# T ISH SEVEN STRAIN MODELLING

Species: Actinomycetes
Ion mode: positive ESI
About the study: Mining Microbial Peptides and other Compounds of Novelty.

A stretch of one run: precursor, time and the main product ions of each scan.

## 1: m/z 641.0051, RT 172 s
peak_mz	rel. int.
130.0854	15.2
200.1764	14.6
213.0693	18.3
261.1103	15.9
540.0065	17.9
583.0097	14.4
602.0241	100.0
603.0294	40.3
622.0376	16.6
641.0099	15.0

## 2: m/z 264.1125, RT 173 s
peak_mz	rel. int.
110.0199	7.4
139.0773	8.9
161.0428	8.2
191.0921	6.5
208.0851	7.0
219.0815	6.6
247.0892	7.6
249.0945	25.4
262.0964	19.5
264.1122	100.0

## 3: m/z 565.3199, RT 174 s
peak_mz	rel. int.
130.0622	1.7
210.1020	1.5
308.1830	1.7
349.1819	3.1
374.9466	1.6
382.0999	2.0
403.4802	1.6
437.2720	12.1
438.2708	2.6
565.3214	100.0

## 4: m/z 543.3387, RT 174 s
peak_mz	rel. int.
181.1324	23.4
182.1180	46.9
199.1486	5.9
200.1272	100.0
201.1330	15.1
253.1864	7.6
327.1884	9.7
398.2646	26.3
399.2658	8.8
543.3375	10.6

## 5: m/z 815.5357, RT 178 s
peak_mz	rel. int.
194.1153	1.4
815.5353	100.0

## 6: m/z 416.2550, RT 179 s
peak_mz	rel. int.
181.1281	6.5
209.1262	7.2
250.0945	5.8
286.1428	5.3
317.6886	5.2
348.2299	5.8
398.2427	5.6
407.2495	18.0
407.7467	9.5
416.2548	100.0

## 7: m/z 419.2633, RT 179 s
peak_mz	rel. int.
181.1341	24.6
193.0068	11.6
235.0867	12.4
407.2411	12.0
407.7498	10.0
416.2538	26.6
416.7538	55.9
417.2002	10.7
417.2631	21.6
419.2659	100.0

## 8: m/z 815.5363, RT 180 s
peak_mz	rel. int.
96.0473	2.1
225.0440	2.4
252.1477	1.6
548.9718	2.0
622.0191	2.5
644.0187	3.4
683.2361	1.6
812.3192	1.6
812.8475	1.7
815.5358	100.0

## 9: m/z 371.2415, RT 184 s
peak_mz	rel. int.
177.1397	16.7
181.1337	60.2
182.1181	67.5
199.1424	19.3
200.0926	17.7
200.1272	100.0
225.1028	17.5
226.1672	17.5
270.2177	46.9
271.2196	22.6

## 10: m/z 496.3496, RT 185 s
peak_mz	rel. int.
181.1334	90.2
182.1170	100.0
198.1606	31.8
199.1439	27.8
200.1278	17.1
270.2178	24.2
287.2430	19.9
379.2683	22.7
468.3545	20.1
485.3806	20.8

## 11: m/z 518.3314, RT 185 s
peak_mz	rel. int.
148.0658	2.0
157.0126	2.1
182.1149	3.5
272.2144	2.1
399.0006	2.0
506.3231	2.3
515.3256	33.4
515.8262	34.9
516.3231	11.8
518.3310	100.0

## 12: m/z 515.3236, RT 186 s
peak_mz	rel. int.
304.1826	4.3
356.0529	4.7
389.9003	3.8
408.2744	4.2
428.2267	3.8
451.1625	4.5
460.1689	4.0
496.2133	4.1
506.3216	4.9
515.3254	100.0

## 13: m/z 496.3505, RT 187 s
peak_mz	rel. int.
181.1340	100.0
182.1190	39.2
198.1599	30.7
199.1441	29.3
253.1911	9.9
270.2242	13.9
309.1791	9.6
321.0889	10.7
397.2856	17.2
485.3842	14.5

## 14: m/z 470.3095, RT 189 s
peak_mz	rel. int.
154.1225	15.3
182.1192	59.7
198.1577	15.9
200.1278	100.0
201.1363	19.1
217.1571	14.6
226.1632	11.1
270.2157	22.3
271.2167	11.3
380.2474	11.7

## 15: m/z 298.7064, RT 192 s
peak_mz	rel. int.
154.1218	63.5
155.1233	6.6
181.1340	21.3
182.1160	100.0
183.1221	9.0
198.1588	7.4
199.1443	10.2
253.1913	13.2
270.2160	44.1
287.2462	6.0

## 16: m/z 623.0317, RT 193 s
peak_mz	rel. int.
331.9541	13.2
393.9710	20.4
413.9773	14.6
415.9715	13.9
455.9871	18.3
475.9923	25.2
477.9890	38.4
540.0054	100.0
558.0167	32.7
623.0308	84.6

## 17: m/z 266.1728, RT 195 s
peak_mz	rel. int.
185.0706	12.9
206.0838	100.0
207.0889	29.4
208.0948	4.7
219.0912	22.5
220.0956	4.9
235.0856	9.3
247.0868	42.7
248.0906	8.4
266.1736	8.2

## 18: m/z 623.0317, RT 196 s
peak_mz	rel. int.
331.9542	14.1
393.9710	22.2
413.9768	15.8
415.9725	13.8
455.9871	20.5
475.9955	22.9
477.9887	36.5
540.0056	100.0
558.0165	32.1
623.0312	91.4

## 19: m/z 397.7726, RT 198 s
peak_mz	rel. int.
154.1218	48.0
155.1267	8.3
181.1328	24.9
182.1169	100.0
183.1232	8.1
200.1281	26.0
253.1891	10.3
270.2173	23.1
271.2217	9.0
379.2704	13.0

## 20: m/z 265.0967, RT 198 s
peak_mz	rel. int.
169.0715	5.0
185.0695	8.6
206.0836	100.0
207.0867	30.2
208.0976	11.2
219.0895	10.5
235.0838	9.1
247.0875	51.0
248.1062	6.1
265.0992	78.8

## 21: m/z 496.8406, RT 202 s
peak_mz	rel. int.
154.1220	16.1
181.1324	18.3
182.1152	100.0
183.1225	11.0
199.1425	7.8
200.1263	25.0
253.1879	15.8
270.2120	11.8
397.2745	7.2
468.3510	11.6

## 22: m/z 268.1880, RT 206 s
peak_mz	rel. int.
121.0502	13.5
135.0274	9.8
151.0438	8.1
152.0529	7.3
167.0461	8.3
182.0258	6.9
183.0200	15.1
199.1148	7.1
266.1714	23.6
268.1870	100.0

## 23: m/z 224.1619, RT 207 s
peak_mz	rel. int.
116.9739	9.6
118.0396	7.2
123.0860	8.4
160.0249	9.5
177.1042	8.7
183.0379	7.9
184.0860	7.0
187.0985	7.3
190.0536	7.4
224.1611	100.0

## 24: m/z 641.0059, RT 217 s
peak_mz	rel. int.
132.9918	16.1
141.0958	15.4
244.0975	14.5
270.0492	15.0
328.1620	15.0
351.9498	15.7
514.8909	14.5
541.9916	15.2
602.0244	100.0
603.0105	25.1

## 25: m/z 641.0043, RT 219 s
peak_mz	rel. int.
126.0542	18.0
169.1334	12.3
226.0667	14.2
267.1572	27.3
386.0964	12.0
396.1202	18.2
398.1759	15.4
488.2280	15.6
602.0248	100.0
603.0293	13.5

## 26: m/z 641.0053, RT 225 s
peak_mz	rel. int.
201.0034	19.8
204.1261	19.0
289.1379	25.8
366.0387	18.8
473.2711	18.8
518.0060	31.3
545.3710	18.5
602.0225	100.0
603.0283	23.8
640.9988	20.6

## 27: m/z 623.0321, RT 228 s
peak_mz	rel. int.
331.9531	12.9
393.9696	25.2
413.9772	16.7
415.9717	15.7
455.9864	21.1
475.9912	24.3
477.9886	38.9
540.0059	100.0
558.0161	34.4
623.0318	86.7

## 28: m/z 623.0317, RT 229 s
peak_mz	rel. int.
393.9699	22.2
413.9765	14.4
415.9738	13.9
455.9865	19.1
475.9938	25.2
477.9887	39.5
540.0053	100.0
541.0073	11.7
558.0156	33.0
623.0315	83.6

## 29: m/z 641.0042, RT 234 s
peak_mz	rel. int.
163.0544	14.7
186.0569	15.1
206.1161	16.6
295.0527	16.6
373.9633	14.9
416.1310	17.2
480.9691	15.5
491.0287	15.9
602.0237	100.0
603.0226	33.6

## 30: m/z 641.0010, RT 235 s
peak_mz	rel. int.
202.0901	9.3
228.0548	13.6
268.9306	11.6
285.1349	9.6
312.1411	11.4
424.1363	10.1
464.9382	10.0
582.0062	9.8
602.0259	100.0
637.9623	9.6

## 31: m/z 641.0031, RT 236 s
peak_mz	rel. int.
193.0096	24.8
196.1347	21.8
315.1037	25.4
358.1562	21.8
451.0395	22.1
518.0208	29.5
546.9307	21.5
602.0219	100.0
603.0193	29.2
637.9608	27.8

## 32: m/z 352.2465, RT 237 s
peak_mz	rel. int.
166.0842	35.6
167.0854	5.4
193.0745	4.2
203.1130	4.9
210.0486	4.4
235.0723	5.8
236.0857	5.2
247.9283	5.0
285.1084	4.7
352.2460	100.0

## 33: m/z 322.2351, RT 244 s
peak_mz	rel. int.
130.0087	7.3
140.1463	8.0
161.0839	6.7
182.0292	9.1
192.9352	8.7
209.1093	6.4
261.2094	6.8
263.1232	6.5
278.1913	7.2
322.2350	100.0

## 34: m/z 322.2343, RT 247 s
peak_mz	rel. int.
99.0463	8.5
109.1053	9.3
110.1021	10.4
121.0623	8.5
122.0577	11.9
173.0817	9.7
177.0014	8.8
179.0191	9.4
233.1657	11.3
322.2355	100.0

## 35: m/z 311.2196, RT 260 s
peak_mz	rel. int.
105.0673	7.8
120.0896	11.7
139.1253	7.9
163.0253	7.9
175.1471	9.7
230.1449	8.9
239.0090	8.0
239.1401	8.0
293.1458	10.7
311.2212	100.0

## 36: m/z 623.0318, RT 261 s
peak_mz	rel. int.
393.9702	23.3
413.9765	16.7
415.9716	17.4
455.9867	22.2
475.9937	26.0
477.9887	43.8
540.0052	100.0
541.0091	14.4
558.0162	38.0
623.0319	91.4

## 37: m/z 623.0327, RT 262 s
peak_mz	rel. int.
393.9701	21.4
413.9771	17.5
415.9719	14.1
455.9874	21.0
475.9934	23.3
477.9893	36.4
540.0060	100.0
541.0115	13.0
558.0176	33.1
623.0322	87.8

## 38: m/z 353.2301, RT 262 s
peak_mz	rel. int.
109.0690	10.1
133.1025	11.1
207.1222	11.5
231.1134	10.9
273.1330	12.9
278.0870	11.6
287.1227	16.5
294.1134	10.4
324.1963	10.8
353.2257	100.0

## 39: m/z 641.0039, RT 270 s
peak_mz	rel. int.
282.1558	15.3
290.1613	12.4
324.9611	13.3
331.9644	14.9
369.1743	12.4
399.1503	14.2
485.1299	18.3
540.0113	24.4
602.0225	100.0
641.0090	21.7

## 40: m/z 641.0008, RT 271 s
peak_mz	rel. int.
209.0740	23.1
213.0459	21.4
283.1525	25.1
287.0211	21.8
298.9106	24.8
351.1357	23.8
391.1065	22.1
602.0292	100.0
603.0147	22.1
637.9694	28.4

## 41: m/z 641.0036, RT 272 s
peak_mz	rel. int.
297.2387	15.4
307.1526	17.0
452.1693	15.2
458.9760	14.9
501.1595	15.7
564.3393	20.6
598.7422	18.0
602.0209	100.0
604.0202	16.5
640.9966	19.0

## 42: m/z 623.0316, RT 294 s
peak_mz	rel. int.
331.9537	14.0
393.9698	24.4
413.9777	15.1
415.9725	14.4
455.9884	23.1
475.9927	26.8
477.9901	43.0
540.0060	100.0
558.0159	34.0
623.0317	78.8

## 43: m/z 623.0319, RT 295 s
peak_mz	rel. int.
393.9709	22.0
413.9761	15.1
415.9714	13.5
455.9881	19.9
475.9935	22.2
477.9906	42.2
540.0064	100.0
541.0090	12.9
558.0169	33.4
623.0328	83.5

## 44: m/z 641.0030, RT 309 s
peak_mz	rel. int.
171.1115	30.7
197.1233	30.2
288.0930	34.4
311.2296	29.1
455.9896	33.9
460.9878	32.8
517.9870	30.2
530.9917	32.3
602.0374	100.0
639.3849	31.7

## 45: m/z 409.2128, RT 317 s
peak_mz	rel. int.
136.0617	81.3
137.0645	4.4
148.0614	51.1
149.0638	5.8
178.0786	4.0
179.0849	7.5
204.1252	42.1
205.1306	3.3
206.0962	100.0
207.0996	16.0

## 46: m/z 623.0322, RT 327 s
peak_mz	rel. int.
393.9700	23.6
413.9768	15.6
415.9737	13.8
455.9865	22.7
475.9943	24.1
477.9890	42.6
540.0056	100.0
541.0081	13.4
558.0167	33.9
623.0316	86.4

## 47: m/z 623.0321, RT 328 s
peak_mz	rel. int.
331.9536	12.5
393.9700	25.9
413.9776	15.0
415.9737	15.9
455.9876	21.6
475.9941	25.3
477.9887	42.5
540.0054	100.0
558.0165	31.1
623.0314	86.4

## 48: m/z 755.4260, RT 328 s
peak_mz	rel. int.
132.1038	29.7
136.0737	59.4
226.1185	100.0
295.1655	68.2
309.1812	29.2
384.2781	27.1
506.2580	30.4
520.2757	72.2
534.2880	26.0
607.3100	31.7

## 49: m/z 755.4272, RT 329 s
peak_mz	rel. int.
115.0863	37.1
136.0759	74.9
146.1176	25.1
226.1196	100.0
281.1481	41.1
295.1649	36.4
309.1836	22.9
389.1744	18.2
506.2568	26.0
520.2664	34.1

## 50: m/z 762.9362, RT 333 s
peak_mz	rel. int.
115.0849	34.9
136.0758	70.3
146.1175	33.0
226.1189	100.0
295.1668	23.3
309.1798	66.5
389.1819	39.0
520.2764	40.4
534.2922	93.7
607.3065	45.6

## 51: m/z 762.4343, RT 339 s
peak_mz	rel. int.
115.0865	32.0
136.0751	73.4
146.1163	28.3
226.1184	100.0
227.1194	16.9
295.1642	53.3
309.1808	21.9
520.2771	65.0
534.2910	28.6
607.3080	26.5

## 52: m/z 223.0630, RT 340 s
peak_mz	rel. int.
95.0839	80.8
124.0762	78.8
160.9562	100.0
169.0309	61.6
176.1116	85.8
178.9668	60.6
182.0703	69.7
190.9968	77.8
207.0242	95.0
209.0082	56.5

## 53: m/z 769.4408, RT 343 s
peak_mz	rel. int.
115.0852	33.8
136.0745	46.0
146.1165	55.8
226.1184	78.0
309.1823	62.5
389.1799	21.2
398.2903	19.9
534.2912	100.0
535.2985	28.6
607.3099	37.2

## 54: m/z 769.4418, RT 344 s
peak_mz	rel. int.
136.0752	48.4
146.1172	42.9
226.1184	71.8
309.1808	79.3
389.1812	23.0
398.2882	22.4
517.2647	21.8
534.2923	100.0
535.2946	35.1
607.3094	33.3

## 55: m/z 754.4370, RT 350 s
peak_mz	rel. int.
115.0874	50.4
136.0742	40.7
146.1164	29.7
198.1272	22.9
226.1186	100.0
227.1247	22.9
309.1778	34.0
389.1779	18.9
520.2769	34.2
534.2919	49.7

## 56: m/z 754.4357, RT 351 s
peak_mz	rel. int.
115.0885	27.3
136.0744	54.6
146.1162	28.2
226.1172	100.0
247.1090	23.3
295.1733	23.0
309.1800	37.1
520.2778	22.4
534.2960	57.1
607.3155	39.4

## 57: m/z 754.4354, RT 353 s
peak_mz	rel. int.
115.0877	26.1
136.0744	27.8
146.1171	38.0
226.1207	100.0
295.1624	11.4
309.1802	33.0
389.1845	18.1
398.2882	18.7
520.2740	16.9
534.2939	32.7

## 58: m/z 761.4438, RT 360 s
peak_mz	rel. int.
115.0868	23.4
136.0756	44.1
146.1167	49.2
226.1183	100.0
309.1831	55.0
310.1856	17.1
382.2984	25.5
389.1856	22.3
534.2900	84.1
535.2977	42.3

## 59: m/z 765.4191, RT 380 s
peak_mz	rel. int.
123.0800	7.1
133.0858	5.8
175.0353	6.8
200.0959	6.8
232.0993	5.4
314.9628	7.1
387.1624	5.9
645.2955	5.6
653.0142	6.4
765.4186	100.0

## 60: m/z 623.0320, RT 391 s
peak_mz	rel. int.
331.9527	14.2
393.9702	26.4
413.9770	16.8
415.9713	15.9
455.9883	19.1
475.9937	21.9
477.9885	41.3
540.0058	100.0
558.0173	33.0
623.0323	77.6

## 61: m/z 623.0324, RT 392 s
peak_mz	rel. int.
393.9713	29.0
413.9754	15.8
415.9723	16.7
455.9863	24.3
475.9939	27.4
477.9893	45.1
540.0063	100.0
541.0115	14.1
558.0173	34.6
623.0314	86.9

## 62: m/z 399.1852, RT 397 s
peak_mz	rel. int.
115.9581	18.6
133.9733	6.5
151.9816	9.0
193.0822	7.0
205.0923	5.5
206.0950	100.0
207.1016	9.9
283.2721	9.4
373.9597	6.1
397.1707	15.0

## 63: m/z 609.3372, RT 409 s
peak_mz	rel. int.
105.0666	13.9
247.1121	7.9
267.1525	6.4
269.0923	6.3
284.2681	6.7
323.1550	8.1
403.1484	8.6
545.3681	7.7
607.4330	8.9
609.3422	100.0

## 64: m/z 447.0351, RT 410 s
peak_mz	rel. int.
95.0494	6.7
165.0863	7.5
185.0958	6.6
305.1034	6.4
319.1218	40.3
320.1292	62.4
321.1273	18.0
352.1174	39.2
353.1198	7.9
447.0337	100.0

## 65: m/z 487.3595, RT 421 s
peak_mz	rel. int.
136.0081	7.8
136.0838	7.1
153.0497	8.5
164.0540	7.8
177.1100	9.6
227.1815	6.6
350.1769	8.0
357.0990	11.6
427.2036	6.6
487.3596	100.0

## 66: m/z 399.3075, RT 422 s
peak_mz	rel. int.
112.9700	9.7
115.9570	8.9
133.9690	19.4
152.9769	8.4
169.0222	9.0
189.1219	7.9
210.0339	8.1
245.9844	8.6
311.2933	21.4
399.3065	100.0

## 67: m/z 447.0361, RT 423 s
peak_mz	rel. int.
303.0956	10.9
304.1093	7.6
305.1108	5.8
319.1239	64.6
320.1290	62.9
321.1417	9.2
322.0435	5.6
352.1221	5.9
445.3170	4.9
447.0354	100.0

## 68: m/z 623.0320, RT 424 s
peak_mz	rel. int.
331.9536	13.9
393.9705	29.2
413.9763	17.7
415.9723	17.5
455.9872	23.2
475.9955	21.8
477.9904	33.9
540.0060	100.0
558.0163	32.0
623.0322	86.5

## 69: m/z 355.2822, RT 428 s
peak_mz	rel. int.
97.0476	10.5
110.1071	10.1
117.0707	8.5
119.0869	6.7
148.0791	6.7
177.1233	6.9
230.1501	7.9
248.9338	6.7
255.1441	9.0
355.2803	100.0

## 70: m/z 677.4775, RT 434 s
peak_mz	rel. int.
133.0854	8.6
177.0594	7.5
196.1219	8.7
197.1125	8.2
271.1678	8.2
331.2222	7.7
347.1597	7.5
369.1834	7.9
426.6761	8.5
677.4809	100.0

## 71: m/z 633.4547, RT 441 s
peak_mz	rel. int.
285.0358	5.1
289.1368	4.1
353.2480	6.1
371.1026	5.6
421.2713	5.1
467.0044	4.1
518.3243	5.2
633.4507	100.0

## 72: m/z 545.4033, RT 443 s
peak_mz	rel. int.
106.9656	6.5
152.0676	5.8
184.0569	6.2
207.1166	6.2
221.0676	8.1
285.9496	6.5
317.1686	6.8
343.2123	7.6
494.0052	8.4
545.4028	100.0

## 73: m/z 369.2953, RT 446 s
peak_mz	rel. int.
107.9656	8.1
157.0722	4.8
213.1245	5.0
239.1400	5.1
245.1133	6.2
253.1365	6.6
253.1693	6.4
303.1119	4.9
324.3669	5.5
369.2947	100.0

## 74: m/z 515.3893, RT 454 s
peak_mz	rel. int.
164.0284	6.4
166.0607	6.4
230.0342	6.3
259.1064	5.6
274.2718	5.4
283.2661	11.0
375.1901	7.1
402.2440	6.3
512.5117	6.0
515.3889	100.0

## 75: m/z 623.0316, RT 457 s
peak_mz	rel. int.
393.9702	26.4
413.9775	15.4
415.9726	18.0
455.9877	23.2
475.9922	27.0
477.9894	41.5
540.0064	100.0
541.0105	12.9
558.0155	32.8
623.0328	81.2

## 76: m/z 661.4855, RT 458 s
peak_mz	rel. int.
148.1205	4.0
190.0448	4.5
208.8882	4.4
250.1146	3.9
251.1629	4.4
286.0769	4.3
357.6531	6.0
375.9559	3.9
546.3031	4.1
661.4858	100.0

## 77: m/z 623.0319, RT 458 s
peak_mz	rel. int.
393.9699	25.1
413.9775	19.6
415.9721	16.9
455.9892	22.2
475.9931	23.9
477.9891	42.8
540.0059	100.0
541.0090	17.1
558.0173	36.3
623.0323	88.9

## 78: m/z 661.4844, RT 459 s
peak_mz	rel. int.
208.1063	5.3
295.2547	6.4
317.1222	6.8
415.1579	6.4
661.4875	100.0

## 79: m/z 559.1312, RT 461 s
peak_mz	rel. int.
225.0436	11.7
226.0411	16.5
227.0251	7.3
287.0083	12.8
288.0061	8.2
299.0562	8.6
301.0572	14.5
357.0683	11.2
359.0645	9.4
559.1302	100.0

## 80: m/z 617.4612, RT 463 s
peak_mz	rel. int.
360.1454	11.0
393.9781	19.5
413.9763	30.9
455.9861	28.2
457.9827	12.2
475.9933	21.8
477.9915	39.5
540.0060	62.2
558.0236	35.0
617.4663	100.0

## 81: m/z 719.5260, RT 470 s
peak_mz	rel. int.
133.0970	3.5
162.9543	3.7
176.0595	3.2
179.0655	3.4
190.0090	3.3
206.8977	3.5
263.1248	3.6
283.1618	3.9
344.9682	3.8
719.5259	100.0

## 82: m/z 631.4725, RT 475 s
peak_mz	rel. int.
141.0674	4.3
167.0540	4.0
175.0349	4.4
188.0725	3.7
215.2353	4.6
225.0416	4.6
288.8956	4.5
304.8187	4.9
629.3740	4.2
631.4742	100.0

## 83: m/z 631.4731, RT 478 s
peak_mz	rel. int.
140.0681	4.0
184.8925	3.4
190.1200	3.1
203.0683	3.2
213.1651	3.5
226.1181	3.6
434.3301	3.9
437.3435	3.3
454.9744	4.4
631.4766	100.0

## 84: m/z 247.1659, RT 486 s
peak_mz	rel. int.
107.0629	38.6
124.0862	100.0
125.0870	8.3
148.0862	45.1
165.0659	5.8
165.1114	11.3
175.0354	6.0
188.0685	6.8
189.1156	12.3
224.0810	6.0

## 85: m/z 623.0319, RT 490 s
peak_mz	rel. int.
331.9529	14.5
393.9705	23.7
413.9762	14.8
415.9731	16.7
455.9875	19.5
475.9929	25.0
477.9893	40.0
540.0049	100.0
558.0152	32.4
623.0312	80.1

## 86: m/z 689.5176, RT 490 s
peak_mz	rel. int.
96.9168	7.3
183.0951	7.6
208.0881	7.5
226.9549	6.8
284.8088	9.6
310.2437	6.8
393.2579	6.3
420.9865	7.1
459.3259	7.0
689.5159	100.0

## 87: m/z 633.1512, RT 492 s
peak_mz	rel. int.
223.0654	12.0
225.0594	29.3
287.0134	10.6
299.0623	16.2
301.0564	16.3
302.0630	15.6
305.0175	10.6
355.0682	14.3
357.0681	14.7
633.1469	100.0

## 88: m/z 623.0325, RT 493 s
peak_mz	rel. int.
331.9535	13.1
393.9708	23.5
413.9760	13.1
415.9697	17.1
455.9872	20.9
475.9918	22.5
477.9895	44.3
540.0059	100.0
558.0176	34.1
623.0320	81.7

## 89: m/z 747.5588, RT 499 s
peak_mz	rel. int.
147.0512	6.0
166.0445	6.2
169.1962	4.4
177.0190	6.8
184.8882	5.5
413.2769	6.3
414.2631	8.3
415.2787	5.1
462.9592	5.1
747.5571	100.0

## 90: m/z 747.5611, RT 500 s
peak_mz	rel. int.
133.1045	7.4
186.9850	8.7
259.0536	7.7
296.2872	8.2
413.2659	32.2
414.2714	8.8
421.1573	8.7
431.2705	7.4
577.4349	8.7
747.5581	100.0

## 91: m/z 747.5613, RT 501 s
peak_mz	rel. int.
126.0834	6.4
197.0951	7.4
215.1286	6.2
224.1652	5.4
230.1956	6.6
267.1258	5.5
357.1786	5.6
413.2689	13.6
577.3083	6.7
747.5611	100.0

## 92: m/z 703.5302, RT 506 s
peak_mz	rel. int.
97.0643	9.9
109.1022	4.3
140.0692	5.3
184.8905	4.3
205.0520	4.9
209.1287	4.6
223.0991	4.6
357.0718	5.2
622.0704	4.8
703.5294	100.0

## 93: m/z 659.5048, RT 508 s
peak_mz	rel. int.
127.0841	3.7
179.1040	3.1
185.8890	4.1
239.0849	2.9
255.1179	3.2
294.1759	3.0
373.8993	3.0
430.7325	3.3
538.3826	3.6
659.5076	100.0

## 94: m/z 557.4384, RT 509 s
peak_mz	rel. int.
184.8896	7.8
218.0415	6.6
249.0192	6.9
277.0953	7.6
283.2454	6.5
355.0922	7.9
437.1955	7.2
443.2858	7.7
470.1812	7.0
557.4361	100.0

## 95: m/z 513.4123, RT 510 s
peak_mz	rel. int.
111.1153	9.3
176.0672	5.9
177.1183	6.5
181.0484	7.5
214.0211	8.9
236.1209	6.3
283.2659	7.0
324.1551	11.7
404.1549	6.2
513.4109	100.0

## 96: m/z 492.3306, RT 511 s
peak_mz	rel. int.
119.0827	4.3
192.0543	5.5
268.0854	51.0
269.0826	8.8
324.1421	82.3
325.1430	12.8
377.1917	5.4
380.2059	100.0
381.2083	15.2
436.2729	5.6

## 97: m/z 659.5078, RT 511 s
peak_mz	rel. int.
111.9826	5.6
160.1026	7.1
162.0459	8.0
165.1178	5.7
166.1116	6.0
175.1012	6.3
184.8937	8.9
245.1584	6.1
492.1412	5.8
659.5056	100.0

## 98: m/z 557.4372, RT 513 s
peak_mz	rel. int.
100.1075	6.4
176.0700	5.4
184.8888	7.6
189.0723	5.3
195.0974	6.6
215.0106	5.5
230.0451	5.3
328.0425	5.4
364.7813	7.4
557.4360	100.0

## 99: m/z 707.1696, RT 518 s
peak_mz	rel. int.
223.0625	21.8
225.0506	11.1
285.0065	10.0
299.0678	21.8
300.0628	14.0
355.0661	11.6
357.0647	18.7
361.0295	9.2
362.0269	12.1
707.1693	100.0

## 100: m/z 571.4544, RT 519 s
peak_mz	rel. int.
163.0116	4.1
168.0885	3.5
184.8877	4.1
190.9021	3.4
261.1332	3.6
471.3617	4.0
491.0016	3.5
495.8468	3.5
528.1385	3.4
571.4532	100.0
